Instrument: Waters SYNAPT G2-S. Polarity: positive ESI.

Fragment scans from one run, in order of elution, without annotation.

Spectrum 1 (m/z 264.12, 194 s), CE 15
strong (>30%): 90.0690 132.0900
medium (5-30%): 83.0249 96.0571 97.0433 110.0734 114.0685 119.0748 123.0691 132.0797 133.0882 134.0862 135.0680 137.0851 139.1003 148.1001 150.0680 167.0950 171.0908 173.0814 177.0591 177.1128 185.1044 186.0910 188.0920 210.0905 228.0977 229.1014 229.1200 246.1079 247.1166
weak (<5%): 156.0773 189.0729 198.0879 203.0928 205.1062

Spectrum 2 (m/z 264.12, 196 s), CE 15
strong (>30%): 90.0683 132.0900 167.0937
medium (5-30%): 72.0581 83.0242 85.0416 102.9814 106.0778 109.0890 110.0734 114.0687 123.0698 128.0833 132.0799 133.0886 133.0928 137.0837 144.0768 144.0804 146.0836 149.0840 156.0803 157.0901 160.0999 168.0785 168.0968 174.0887 174.9820 177.0792 185.1049 199.0975 205.1086 210.0867 215.1000 246.1058 246.1128

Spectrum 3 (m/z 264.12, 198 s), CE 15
strong (>30%): 90.0683 132.0902
medium (5-30%): 72.0564 85.0417 96.0584 110.0736 114.0688 123.0693 134.0843 137.0837 144.0795 146.0846 149.0839 156.0782 160.1001 167.0916 168.0975 185.1052 192.0767 197.1038 207.0843 210.0882 228.0959 228.1053 246.1059 246.1146 247.1256 264.1239
weak (<5%): 68.0622 83.0232 132.9715 133.0893 138.0629 172.0999 174.1154 177.1149

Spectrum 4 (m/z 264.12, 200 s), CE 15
strong (>30%): 90.0688 132.0900
medium (5-30%): 72.0566 82.0786 85.0419 97.0423 108.0580 114.0684 131.0733 132.0799 133.0888 134.0843 135.0701 136.0909 137.0854 138.0892 144.0781 147.1027 156.0781 160.1011 167.0944 168.0797 179.0930 180.0774 185.0988 185.1063 186.1083 188.0957 197.1023 200.1003 210.0884 228.0976 245.1243 246.1073 249.0902
weak (<5%): 82.0417

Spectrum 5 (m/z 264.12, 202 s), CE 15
strong (>30%): 132.0906
medium (5-30%): 72.0566 90.0685 110.0727 114.0676 122.0726 123.0682 133.0928 134.0838 138.0913 139.0999 144.0775 149.0833 151.0989 156.0790 161.0825 163.0998 167.0942 168.0793 176.0949 185.1037 187.1107 207.0864 210.0878 228.0970 246.1071 247.1089
weak (<5%): 96.0570 109.0899 137.0847 147.0677 160.1046 172.0983 186.0897 190.1001 246.1012

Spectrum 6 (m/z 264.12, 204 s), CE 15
strong (>30%): 90.0681 132.0896
medium (5-30%): 81.0459 84.0592 85.0425 110.0725 114.0686 125.0853 134.0840 137.0846 138.0677 146.0861 156.0789 160.0978 167.0913 167.0963 174.0895 174.9811 185.1040 197.1059 207.0843 210.0863 227.1117 228.0974 246.1072
weak (<5%): 68.0622 72.0574 95.0731 108.0590 114.0800 133.0927 138.0956 144.0770 168.0764 210.0906 245.1206

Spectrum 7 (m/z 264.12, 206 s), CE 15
strong (>30%): 90.0684 132.0899
medium (5-30%): 85.0411 87.0682 110.0737 114.0690 123.0673 126.0702 132.0790 134.0853 138.0927 144.0801 147.0653 156.0774 158.0853 160.0990 161.0838 167.0954 185.1058 186.0876 207.0847 210.0894 227.1149 228.0969 245.1232 246.1081
weak (<5%): 96.0585 124.0716 133.0898 146.0844 174.0861 174.9801 176.0967 179.0969 203.0953 250.1268

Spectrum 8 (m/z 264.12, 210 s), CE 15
strong (>30%): 90.0683 132.0900
medium (5-30%): 83.0227 85.0417 97.0419 110.0736 132.0577 132.0799 133.0942 134.0853 137.0839 146.0838 160.1003 167.0949 174.0909 185.1042 187.1103 210.0881 228.0963 246.1090 247.1234
weak (<5%): 81.0472 96.0599 123.0671 126.0666 133.0835 133.0885 149.0830 150.0694 171.0893 172.1004 176.0970 188.0943 201.1240 245.1185 245.1243

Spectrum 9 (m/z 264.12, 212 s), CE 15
strong (>30%): 132.0903
medium (5-30%): 90.0680 110.0732 114.0676 119.0736 124.0531 132.0778 134.0845 135.0690 138.0696 144.0783 146.0841 151.0999 167.0926 174.9796 185.1048 187.1097 210.0869 245.1233 246.1073
weak (<5%): 84.0566 114.0799 123.0681 128.0840 131.0715 133.0905 134.0965 139.0981 145.0910 171.0835 204.1098 205.1100 206.1027 207.0911 228.0983 247.1205

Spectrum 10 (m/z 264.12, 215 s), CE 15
strong (>30%): 132.0899
medium (5-30%): 83.0243 90.0680 91.0715 103.0518 114.0669 114.0702 114.0828 123.0688 132.9723 133.0942 134.0847 135.0684 137.0824 138.0674 146.0830 151.0997 161.0834 167.0940 168.0757 168.0956 174.0869 176.0941 185.1053 197.1029 206.1041 207.0883 210.0871 228.0958 246.1075 264.1174
weak (<5%): 119.0737 131.0740 137.0326 156.0797 248.1104

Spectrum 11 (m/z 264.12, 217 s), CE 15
strong (>30%): 132.0899
medium (5-30%): 84.0579 90.0683 95.0741 114.0698 114.0796 123.0676 132.0793 133.0895 134.0850 135.0687 144.0780 146.0815 146.0867 147.0683 150.0662 167.0930 174.0885 176.0934 185.1046 186.0914 198.0872 210.0876 228.0979 229.1201 245.1239 246.1052 248.1102 264.1235
weak (<5%): 72.0576 83.0248 110.0732 121.0544 134.0744 135.0880 186.1059

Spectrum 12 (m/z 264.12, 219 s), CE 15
strong (>30%): 90.0677 132.0898 134.0845
medium (5-30%): 72.0582 81.0462 96.0581 97.0428 108.0803 114.0692 119.0745 131.0727 133.0898 135.0681 137.0844 147.0683 156.0795 160.1018 167.0937 174.0903 176.0947 181.1103 185.1034 186.1051 187.1100 206.1028 210.0874 228.0975 236.1129 245.1219 246.1079 264.1212
weak (<5%): 84.0588 109.0900 126.0680 158.0848 229.1178

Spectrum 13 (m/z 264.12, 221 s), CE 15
strong (>30%): 90.0678 132.0904 134.0856
medium (5-30%): 110.0736 114.0680 126.0684 132.0799 133.0884 137.0853 144.0788 151.0987 165.0775 167.0947 175.1011 176.0943 185.1037 186.0901 197.1046 207.0844 210.0887 245.1217 246.1098 248.1155
weak (<5%): 109.0643 138.0695 149.0825 158.0847 164.1009 172.0989 173.0831 174.0887 186.0778 188.0929 206.1028 220.1158 247.1142

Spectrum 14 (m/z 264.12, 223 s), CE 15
strong (>30%): 90.0684 132.0904
medium (5-30%): 97.0416 109.0666 110.0745 114.0691 126.0675 133.0926 134.0844 135.0697 137.0846 144.0786 150.0841 151.0997 167.0945 174.0878 176.0937 185.1042 186.0908 197.1029 207.0858 210.0888 228.0966 229.1194 246.1042 248.1122 264.1222
weak (<5%): 87.0680 95.0740 123.0695 138.0676 138.0915 147.0680 150.0686 187.1113 206.1002

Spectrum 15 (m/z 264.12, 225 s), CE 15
strong (>30%): 132.0905
medium (5-30%): 69.0459 90.0686 114.0686 123.0683 132.0797 133.0929 134.0833 135.0688 137.0840 138.0927 146.0847 151.0989 156.0782 167.0947 174.0898 185.1012 186.0996 200.1180 201.1241 207.0841 210.0889 227.1149 228.0988 229.1205 246.1079 247.1261 264.1183
weak (<5%): 72.0573 96.0565 97.0429 109.0659 132.9716 171.0814 181.1087 219.0869

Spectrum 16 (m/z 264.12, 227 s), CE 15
strong (>30%): 90.0680 132.0901
medium (5-30%): 72.0569 81.0459 98.0744 110.0746 114.0685 114.0804 119.0737 123.0683 131.0742 132.0779 133.0930 134.0833 135.0691 137.0827 139.0987 144.0795 146.0832 160.0994 167.0930 172.0976 185.1051 186.1038 187.1106 198.1051 199.1082 201.1272 207.0840 210.0869 228.0990 229.1169 229.1220 246.1080 247.1099 247.1277

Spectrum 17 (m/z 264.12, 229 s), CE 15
strong (>30%): 90.0682 132.0903 229.1185
medium (5-30%): 72.0566 110.0742 114.0680 115.0671 119.0730 126.0652 131.0734 132.0779 133.0905 134.0840 135.0692 138.0683 138.0907 144.0808 147.0655 158.0834 160.1010 165.0791 167.0937 174.0883 184.0985 185.0946 185.1018 187.1096 199.1086 200.1157 201.1247 203.0969 205.1198 210.0887 217.1186 246.1070 247.1283

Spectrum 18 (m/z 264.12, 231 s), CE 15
strong (>30%): 132.0899 229.1192 247.1279
medium (5-30%): 72.0576 90.0683 94.0792 96.0585 110.0734 123.0701 131.0730 133.0883 134.0842 135.0684 137.0834 138.0908 143.0736 146.0839 158.0858 160.1000 165.0807 167.0946 171.0907 174.0914 182.1046 184.0996 185.0918 185.1024 187.1096 199.1107 200.1142 201.1260 207.0854 211.1098 228.0967 230.1205 248.1295

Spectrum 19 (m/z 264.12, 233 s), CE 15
strong (>30%): 132.0901 187.1091
medium (5-30%): 72.0573 90.0679 108.0580 134.0842 137.0831 144.0776 146.0840 150.0678 156.0783 167.0926 172.0828 172.0875 176.0925 179.0947 185.0952 197.1044 203.1029 207.0867 210.0873 228.0948 229.1188 246.1054 247.1281
weak (<5%): 96.0557 114.0685 121.0888 133.0891 136.0630 138.0899 146.0966 165.0779 168.0777 184.0976 206.1022

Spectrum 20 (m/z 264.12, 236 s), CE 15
strong (>30%): 132.0903
medium (5-30%): 72.0574 90.0685 110.0741 114.0684 121.0913 123.0694 132.0788 133.0905 134.0847 136.0621 137.0855 138.0923 139.0994 144.0771 167.0933 172.0856 185.1034 187.1091 210.0869 228.0974 246.1053 247.1298
weak (<5%): 81.0469 147.0643 157.0813 160.0994 162.0664 173.0855 177.0782 188.0949 202.1071 207.0848 209.1025 227.1145 237.0948

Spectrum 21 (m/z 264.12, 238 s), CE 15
strong (>30%): 90.0684 132.0908
medium (5-30%): 84.0586 85.0417 114.0681 122.0719 123.0676 126.0685 132.0787 133.0908 134.0840 135.0679 136.0653 137.0835 138.0914 144.0778 167.0925 168.0792 185.1024 207.0865 210.0869 228.0968 245.1228 246.1049 246.1112
weak (<5%): 86.0734 110.0739 131.0735 156.0771 165.0739 172.0975 175.1001 186.0876 202.1089 204.0886 209.1025

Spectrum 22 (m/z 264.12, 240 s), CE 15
strong (>30%): 90.0681 132.0898
medium (5-30%): 97.0421 109.0888 114.0677 126.0677 132.0792 133.0904 134.0845 136.0617 137.0816 144.0798 146.0840 146.0967 147.0702 147.1060 151.1004 156.0777 165.0791 166.0841 167.0940 185.1040 188.0939 197.1052 198.0880 205.0731 206.0790 210.0852 228.0981 228.1086 235.0834 236.1116 246.1064
weak (<5%): 91.0686 122.0981 250.1290

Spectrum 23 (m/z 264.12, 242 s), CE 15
strong (>30%): 90.0683 132.0900
medium (5-30%): 109.0904 123.0688 133.0899 134.0858 135.0685 137.0837 138.0677 138.0895 146.0740 146.0833 150.0653 165.0778 167.0947 173.0807 185.1038 210.0866 235.0797 246.1067 248.1133 264.1169
weak (<5%): 68.0614 121.0514 122.0729 128.0833 144.0783 156.0774 168.0963 174.9809 181.1111 203.1049 206.0816 209.1049 228.0963 236.1136

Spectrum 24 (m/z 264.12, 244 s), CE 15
strong (>30%): 90.0686 132.0900
medium (5-30%): 132.0803 133.0903 134.0836 135.0690 137.0830 144.0791 145.0890 146.0966 161.0840 167.0935 168.0821 168.0985 174.0903 185.1049 186.1087 188.0925 197.1037 210.0876 228.0993 228.1055 235.0808 236.1094 245.1225 246.1116 247.1199 264.1231
weak (<5%): 85.0414 114.0681 138.0692 156.0808 192.0794 205.1046 207.0849 227.1145

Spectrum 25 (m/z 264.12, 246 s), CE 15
strong (>30%): 132.0895
medium (5-30%): 72.0570 90.0688 96.0567 110.0734 135.0691 137.0845 144.0772 147.0696 163.1000 167.0937 174.0896 185.1027 186.1087 200.0915 207.0868 209.1015 236.1129 245.1227 247.1319
weak (<5%): 109.0887 114.0690 114.0799 122.0837 133.0911 134.0848 144.0806 145.0899 156.0782 165.0773 174.0788 176.0930 177.0773 179.0925 186.0872 246.1045

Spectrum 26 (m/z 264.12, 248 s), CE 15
strong (>30%): 132.0896
medium (5-30%): 87.0583 90.0682 108.0576 110.0749 114.0695 114.0805 126.0667 132.0569 133.0909 134.0860 135.1002 137.0832 138.0921 139.0993 144.0819 150.0670 167.0935 174.0891 176.0954 185.1044 187.1112 188.1129 201.1247 207.0832 210.0855 228.0955 228.1059 229.1204 236.1139 237.0939 237.1177 246.1092 247.1278 248.1125 264.1163

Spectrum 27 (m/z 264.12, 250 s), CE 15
strong (>30%): 90.0679 132.0901
medium (5-30%): 72.0573 96.0579 110.0736 114.0689 119.0737 122.0722 126.0687 132.0784 133.0922 137.0860 138.0691 144.0807 150.0680 151.1036 158.0825 167.0949 174.0879 175.0992 176.0953 184.1059 185.1048 186.0870 187.1109 188.1116 188.1166 210.0870 228.0994 229.1172 237.0940 237.1164 246.1056 247.1241 247.1305 264.1188

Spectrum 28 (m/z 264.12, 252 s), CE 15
strong (>30%): 132.0902
medium (5-30%): 72.0576 90.0683 95.0739 114.0689 114.0793 123.0692 133.0907 134.0844 138.0688 146.0825 156.0784 167.0909 168.0978 177.0761 185.1044 187.1102 197.1021 207.0845 210.0871 228.0974 236.1137 237.0942 245.1183 245.1241 246.1103 247.1283 264.1234
weak (<5%): 68.0620 133.0859 139.0988 146.0866 150.0697 158.0854 174.0881 249.1080

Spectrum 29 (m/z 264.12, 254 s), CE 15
strong (>30%): 90.0685 132.0903
medium (5-30%): 97.0420 114.0689 123.0682 132.0797 134.0854 135.0704 138.0686 144.0786 146.0737 147.0942 156.0786 160.0991 167.0938 172.0986 173.1013 177.0764 179.0959 188.0957 207.0859 210.0860 228.0960 237.0934 245.1245 246.1084 264.1181
weak (<5%): 72.0591 85.0408 109.0900 133.0911 137.0825 168.0966 186.0790 218.1154 237.0996

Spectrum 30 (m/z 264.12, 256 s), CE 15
strong (>30%): 90.0681 132.0904
medium (5-30%): 95.0725 114.0689 114.0803 132.0790 137.0840 138.0916 147.0684 151.1003 156.0776 167.0937 168.0979 174.0878 177.0785 185.1048 210.0858 246.1054
weak (<5%): 93.0597 110.0731 119.0746 124.0879 133.0928 134.0845 135.0696 138.0690 146.0926 147.1046 150.0688 160.0993 165.0766 168.0784 183.0853 228.0946 237.0943 249.1132
